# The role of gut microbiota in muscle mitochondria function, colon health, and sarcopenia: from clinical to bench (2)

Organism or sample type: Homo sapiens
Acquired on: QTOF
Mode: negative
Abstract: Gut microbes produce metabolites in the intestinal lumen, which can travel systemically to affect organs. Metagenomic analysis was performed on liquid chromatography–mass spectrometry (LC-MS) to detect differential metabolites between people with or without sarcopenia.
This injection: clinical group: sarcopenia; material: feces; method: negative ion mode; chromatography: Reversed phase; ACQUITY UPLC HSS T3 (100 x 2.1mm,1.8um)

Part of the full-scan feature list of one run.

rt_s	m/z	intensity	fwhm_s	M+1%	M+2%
210	172.098	4.8e2	2	-	-
211	307.913	5.3e2	2	-	-
211	122.036	4.1e2	2	-	-
211	233.058	4.1e2	3	-	-
212	144.045	8.2e2	3	-	-
212	201.113	7.0e2	48	-	-
212	131.038	4.9e2	2	-	-
212	193.816	5.2e2	166	-	-
213	243.897	7.0e2	66	-	-
213	224.826	6.4e2	145	-	-
213	171.066	4.6e2	9	-	-
213	175.098	4.5e2	3	-	-
213	291.988	2.7e2	3	-	-
213	1036.991	2.5e2	4	-	-
213	225.113	9.8e2	4	-	-
213	278.103	8.8e2	3	-	-
213	215.093	5.1e2	5	-	-
213	97.961	3.2e2	6	-	-
214	285.928	9.3e2	20	-	-
214	217.851	4.1e2	6	-	-
214	115.077	1.0e3	3	-	-
215	253.108	8.9e2	2	-	-
215	321.905	5.1e2	18	-	-
215	323.902	4.8e2	19	-	-
216	347.134	7.9e2	3	-	-
216	287.925	6.1e2	19	-	-
216	558.099	4.4e2	2	-	-
216	89.007	4.0e2	11	-	-
217	361.140	8.4e2	3	-	-
218	446.011	4.6e2	2	-	-
218	448.009	4.4e2	2	-	-
218	121.029	7.6e2	5	-	-
218	245.895	3.7e2	21	-	-
219	192.958	7.6e2	50	-	-
219	217.108	5.4e2	3	-	-
219	333.928	9.9e2	3	-	-
219	269.951	7.7e2	23	-	-
219	205.051	6.7e2	3	-	-
219	369.904	6.6e2	3	-	-
219	367.906	6.5e2	2	-	-
219	271.948	5.7e2	19	-	-
219	386.156	4.0e2	2	-	-
220	136.077	5.5e2	4	-	-
220	359.135	5.1e2	4	-	-
220	327.087	3.8e2	2	-	-
220	259.145	7.1e2	3	-	-
220	201.025	3.9e2	22	-	-
220	255.123	3.6e2	4	-	-
220	257.139	3.6e2	9	-	-
220	327.893	3.3e2	2	-	-
220	227.090	2.5e2	4	-	-
221	357.121	7.9e2	3	-	-
221	325.898	4.5e2	3	-	-
221	384.141	6.1e2	2	-	-
221	256.821	3.0e2	14	-	-
221	197.930	2.8e2	4	-	-
221	181.938	2.5e2	6	-	-
222	227.129	8.9e2	3	-	-
222	319.130	4.6e2	3	-	-
222	194.956	3.9e2	14	-	-
222	1036.991	3.2e2	4	-	-
222	181.838	3.5e2	16	-	-
223	166.866	4.7e2	37	-	-
223	184.097	6.2e2	3	-	-
224	981.015	4.1e2	205	-	-
224	252.033	5.7e2	2	-	-
225	468.245	6.8e2	2	-	-
226	164.072	4.0e2	2	-	-
226	327.086	8.1e2	4	-	-
226	111.082	4.6e2	2	-	-
226	261.134	3.5e2	8	-	-
227	99.082	6.4e2	34	-	-
227	217.864	2.8e2	7	-	-
227	166.833	3.1e2	6	-	-
228	244.065	6.7e2	4	-	-
228	377.160	6.1e2	2	-	-
228	147.046	4.8e2	3	-	-
228	264.124	4.8e2	2	-	-
228	313.071	4.9e2	3	-	-
228	268.953	3.1e2	5	-	-
229	194.928	1.1e3	80	-	-
229	258.819	2.9e2	10	-	-
230	223.845	7.5e2	42	-	-
230	375.129	3.7e2	2	-	-
230	184.883	3.4e2	3	-	-
230	195.933	6.9e2	51	-	-
230	203.129	2.9e2	4	-	-
231	271.626	5.1e2	4	-	-
231	283.154	1.1e3	3	-	-
231	544.258	7.7e2	3	-	-
231	245.894	4.5e2	9	-	-
231	217.864	3.5e2	3	-	-
232	195.066	6.9e2	3	-	-
232	141.017	6.9e2	52	-	-
232	198.907	5.4e2	53	-	-
232	125.097	4.5e2	2	-	-
232	254.948	3.6e2	10	-	-
233	248.092	7.7e2	3	-	-
233	217.850	4.5e2	5	-	-
233	361.223	4.4e2	4	-	-
233	231.123	4.3e2	8	-	-
233	213.113	3.6e2	13	-	-
233	173.013	3.0e2	10	-	-
234	233.093	8.6e2	2	-	-
234	197.903	5.9e2	40	-	-
234	256.822	3.5e2	2	-	-
234	217.108	9.9e2	4	-	-
234	199.098	5.1e2	57	-	-
234	865.195	3.5e2	4	-	-
234	198.808	3.4e2	8	-	-
234	219.124	2.8e2	8	-	-
235	157.087	9.8e2	18	-	-
235	305.151	5.7e2	4	-	-
235	351.938	5.0e2	5	-	-
235	558.098	4.8e2	5	-	-
235	313.071	4.3e2	3	-	-
235	167.035	8.1e2	3	-	-
235	349.941	6.6e2	6	-	-
235	385.908	6.3e2	5	-	-
235	238.979	4.8e2	4	-	-
235	185.082	3.6e2	2	-	-
236	263.024	7.8e2	4	-	-
236	301.974	7.3e2	4	-	-
236	292.925	4.7e2	3	-	-
236	483.000	3.0e2	2	-	-
236	402.154	8.7e2	5	-	-
236	474.024	8.0e2	3	-	-
236	92.027	7.2e2	3	-	-
236	467.032	6.7e2	3	-	-
236	323.901	6.7e2	4	-	-
236	586.068	5.8e2	2	-	-
236	225.011	5.7e2	3	-	-
236	158.847	5.4e2	27	-	-
236	354.912	3.9e2	3	-	-
236	113.989	3.6e2	7	-	-
236	331.974	3.3e2	3	-	-
236	91.056	3.1e2	2	-	-
236	983.990	2.8e2	5	-	-
237	135.045	1.1e3	4	-	-
237	201.802	1.0e3	129	-	-
237	265.998	1.0e3	4	-	-
237	290.928	8.3e2	3	-	-
237	328.993	7.9e2	4	-	-
237	229.997	7.8e2	4	-	-
237	372.878	5.5e2	3	-	-
237	386.044	5.4e2	3	-	-
237	405.042	5.3e2	3	-	-
237	93.035	5.1e2	3	-	-
237	370.881	5.0e2	4	-	-
237	459.978	4.9e2	2	-	-
237	254.951	4.7e2	4	-	-
237	309.135	3.1e2	5	-	-
237	247.058	1.0e3	5	-	-
237	125.097	7.3e2	3	-	-
237	300.971	5.2e2	3	-	-
237	528.891	4.3e2	3	-	-
237	530.889	4.1e2	3	-	-
238	431.047	7.8e2	4	-	-
238	356.020	2.8e2	3	-	-
238	322.134	5.2e2	2	-	-
238	387.904	4.5e2	4	-	-
238	283.155	3.7e2	3	-	-
239	209.082	1.0e3	3	-	-
239	317.113	5.4e2	2	-	-
239	514.892	2.7e2	10	-	-
239	290.140	6.1e2	2	-	-
239	366.036	4.4e2	5	-	-
239	391.139	3.7e2	2	-	-
240	261.161	9.5e2	5	-	-
240	359.136	8.6e2	6	-	-
240	386.156	7.9e2	6	-	-
240	136.077	6.5e2	3	-	-
240	99.926	2.9e2	5	-	-
240	305.150	8.5e2	3	-	-
240	241.049	8.5e2	4	-	-
240	214.030	7.0e2	3	-	-
240	298.947	5.5e2	2	-	-
240	276.020	5.3e2	3	-	-
240	376.923	4.5e2	2	-	-
240	317.034	4.3e2	3	-	-
240	291.988	2.9e2	4	-	-
240	257.139	2.3e2	4	-	-
241	238.074	1.1e3	3	-	-
241	320.906	7.5e2	3	-	-
241	314.060	5.3e2	3	-	-
241	111.076	4.6e2	3	-	-
241	198.907	4.6e2	5	-	-
241	199.760	2.7e2	5	-	-
241	392.098	4.8e2	2	-	-
241	275.177	4.3e2	5	-	-
242	215.129	6.6e2	45	-	-
242	435.178	6.0e2	3	-	-
242	201.889	5.8e2	5	-	-
242	243.897	4.3e2	4	-	-
242	217.851	2.9e2	5	-	-
242	258.819	2.8e2	3	-	-
242	165.913	2.7e2	4	-	-
242	181.839	2.6e2	4	-	-
243	361.131	6.4e2	4	-	-
243	187.098	4.8e2	25	-	-
243	359.112	6.2e2	2	-	-
243	380.901	6.1e2	3	-	-
244	232.059	1.1e3	16	35	-
244	265.046	1.2e3	4	-	-
244	405.108	7.4e2	4	-	-
244	328.042	7.0e2	3	-	-
244	234.041	5.2e2	3	-	-
244	375.098	4.4e2	3	-	-
244	382.900	4.2e2	2	-	-
244	377.112	4.0e2	2	-	-
244	286.069	3.7e2	3	-	-
244	435.083	3.0e2	2	-	-
244	113.989	2.8e2	5	-	-
245	116.051	1.2e3	4	-	-
245	190.051	1.0e3	3	-	-
245	363.098	9.6e2	4	-	-
245	218.046	8.7e2	4	-	-
245	186.056	8.4e2	3	-	-
245	437.098	7.8e2	3	-	-
245	407.124	7.7e2	3	-	-
245	289.044	7.1e2	3	-	-
245	160.040	6.2e2	3	-	-
245	172.040	5.9e2	4	-	-
245	365.114	5.8e2	3	-	-
245	347.103	5.6e2	4	-	-
245	324.015	5.3e2	3	-	-
245	409.139	5.2e2	2	-	-
245	277.010	4.5e2	2	-	-
245	131.038	4.3e2	3	-	-
245	146.025	4.0e2	3	-	-
245	203.046	3.9e2	3	-	-
245	453.093	3.6e2	2	-	-
245	468.103	3.6e2	2	-	-
245	362.055	3.5e2	2	-	-
245	319.108	3.1e2	2	-	-
245	394.103	2.8e2	2	-	-
245	132.046	9.0e2	4	-	-
245	127.871	7.7e2	11	-	-
245	439.112	6.6e2	3	-	-
245	142.066	5.8e2	3	-	-
245	466.087	3.3e2	2	-	-
245	97.960	3.1e2	12	-	-
245	1036.992	2.5e2	5	-	-
246	191.046	8.9e2	5	-	-
246	567.313	7.9e2	2	-	-
246	193.050	6.5e2	3	-	-
246	335.103	2.9e2	2	-	-
246	262.024	5.4e2	4	-	-
247	373.141	3.5e2	3	-	-
247	259.049	5.8e2	2	-	-
247	183.065	5.1e2	2	-	-
247	271.155	3.8e2	8	-	-
248	313.092	6.8e2	4	-	-
248	203.886	4.0e2	9	-	-
248	189.858	2.9e2	6	-	-
248	319.129	6.9e2	3	-	-
248	168.887	4.4e2	24	-	-
248	275.148	2.6e2	5	-	-
249	259.145	9.9e2	3	-	-
249	303.135	8.2e2	3	-	-
249	371.137	4.6e2	3	-	-
249	245.895	2.9e2	9	-	-
249	381.202	5.7e2	5	-	-
250	122.894	5.0e2	37	-	-
250	165.913	4.4e2	16	-	-
250	173.118	3.0e2	2	-	-
250	195.030	5.0e2	2	-	-
250	181.839	3.1e2	9	-	-
251	347.113	4.6e2	4	-	-
251	192.958	8.6e2	29	-	-
251	195.933	6.8e2	30	-	-
251	145.862	3.7e2	9	-	-
251	143.071	3.6e2	5	-	-
252	103.920	5.9e2	26	-	-
252	119.037	3.0e2	9	-	-
252	121.067	2.8e2	5	-	-
252	269.175	5.8e2	2	-	-
253	194.928	1.0e3	29	-	-
253	243.898	6.5e2	9	-	-
253	170.884	5.0e2	18	-	-
253	253.827	4.4e2	35	-	-
253	231.124	4.1e2	2	-	-
253	194.956	3.2e2	6	-	-
253	201.889	5.3e2	10	-	-
254	113.989	2.5e2	6	-	-
254	187.861	4.7e2	32	-	-
255	198.907	5.0e2	36	-	-
255	343.142	2.4e2	2	-	-
255	241.144	3.9e2	2	-	-
256	209.082	7.0e2	2	-	-
256	447.204	6.8e2	3	-	-
256	243.124	4.8e2	3	-	-
256	345.135	3.9e2	2	-	-
256	210.950	3.2e2	6	-	-
256	183.064	1.1e3	3	-	-
256	263.899	6.3e2	2	-	-
256	229.144	5.6e2	5	-	-
257	575.118	5.9e2	5	-	-
257	149.010	5.4e2	3	-	-
257	313.950	4.7e2	4	-	-
257	261.902	4.7e2	2	-	-
257	201.025	3.2e2	8	-	-
257	166.041	2.7e2	3	-	-
258	141.017	8.6e2	29	-	-
258	453.144	8.1e2	3	-	-
259	514.892	3.3e2	14	-	-
260	213.113	4.7e2	63	-	-
260	247.074	3.6e2	2	-	-
260	327.910	3.4e2	2	-	-
260	164.066	1.2e3	3	-	-
260	243.030	7.2e2	9	-	-
260	120.076	6.4e2	3	-	-
261	246.075	6.7e2	7	-	-
261	363.941	2.5e2	4	-	-
262	189.957	6.0e2	33	-	-
262	119.947	4.5e2	101	-	-
263	335.161	1.1e3	3	-	-
263	303.135	5.8e2	5	-	-
263	163.040	9.0e2	4	-	-
263	195.067	7.5e2	3	-	-
263	259.145	6.7e2	3	-	-
263	487.990	4.9e2	2	-	-
264	485.992	6.5e2	3	-	-
264	389.124	4.5e2	2	-	-
264	452.014	4.2e2	2	-	-
264	447.204	3.8e2	6	-	-
264	381.202	7.0e2	3	-	-
264	343.212	5.3e2	24	-	-
264	233.139	4.4e2	15	-	-
264	201.025	3.3e2	6	-	-
265	439.831	9.4e2	3	-	-
265	441.829	8.6e2	3	-	-
265	232.984	6.4e2	3	-	-
265	291.126	4.2e2	4	-	-
265	319.978	3.9e2	2	-	-
265	341.985	3.4e2	2	-	-
265	323.975	8.9e2	3	-	-
265	277.970	5.7e2	4	-	-
265	311.961	5.3e2	2	-	-
265	347.938	5.2e2	2	-	-
265	209.079	3.9e2	3	-	-
266	125.097	9.7e2	3	-	-
266	173.118	3.0e2	7	-	-
266	194.956	2.9e2	4	-	-
266	384.047	1.1e3	3	-	-
266	414.187	9.1e2	5	-	-
266	257.166	7.3e2	7	-	-
267	387.168	1.1e3	5	-	-
267	136.077	9.7e2	3	-	-
267	400.172	3.9e2	2	-	-
267	275.177	3.6e2	6	-	-
267	1036.993	3.2e2	15	-	-
267	449.159	3.2e2	2	-	-
267	201.834	1.0e3	38	-	-
267	511.196	5.3e2	2	-	-
267	166.866	5.2e2	36	-	-
267	385.167	4.7e2	8	-	-
267	389.166	4.4e2	5	-	-
267	78.959	3.9e2	16	-	-
267	168.887	3.0e2	4	-	-
268	239.129	4.8e2	3	-	-
268	217.851	4.1e2	26	-	-
268	126.061	3.5e2	2	-	-
268	173.013	3.4e2	8	-	-
268	319.165	4.0e2	4	-	-
268	353.171	3.9e2	2	-	-
268	363.940	2.3e2	7	-	-
269	262.070	6.4e2	6	-	-
269	347.114	4.0e2	2	-	-
269	280.124	6.4e2	2	-	-
269	146.058	5.6e2	2	-	-
269	165.912	3.3e2	8	-	-
270	220.115	8.9e2	3	-	-
270	201.025	3.4e2	5	-	-
271	312.145	6.5e2	5	-	-
271	256.822	4.1e2	36	-	-
271	268.953	4.0e2	20	-	-
271	254.949	3.8e2	7	-	-
271	119.947	3.7e2	14	-	-
271	203.886	3.5e2	14	-	-
271	119.037	3.3e2	5	-	-
272	136.077	5.7e2	3	-	-
272	438.139	4.0e2	3	-	-
272	411.119	5.4e2	3	-	-
273	197.903	5.6e2	36	-	-
273	194.956	3.1e2	3	-	-
273	184.880	3.0e2	8	-	-
273	185.118	2.5e2	6	-	-
274	283.967	6.3e2	18	-	-
274	345.134	6.0e2	2	-	-
275	347.160	9.4e2	4	-	-
275	285.964	5.6e2	15	-	-
275	412.171	6.6e2	6	-	-
275	319.929	4.1e2	4	-	-
275	199.762	2.9e2	3	-	-
275	198.808	2.8e2	3	-	-
276	355.897	6.2e2	5	-	-
276	271.155	2.9e2	5	-	-
276	296.008	1.2e3	4	-	-
276	321.181	7.2e2	5	-	-
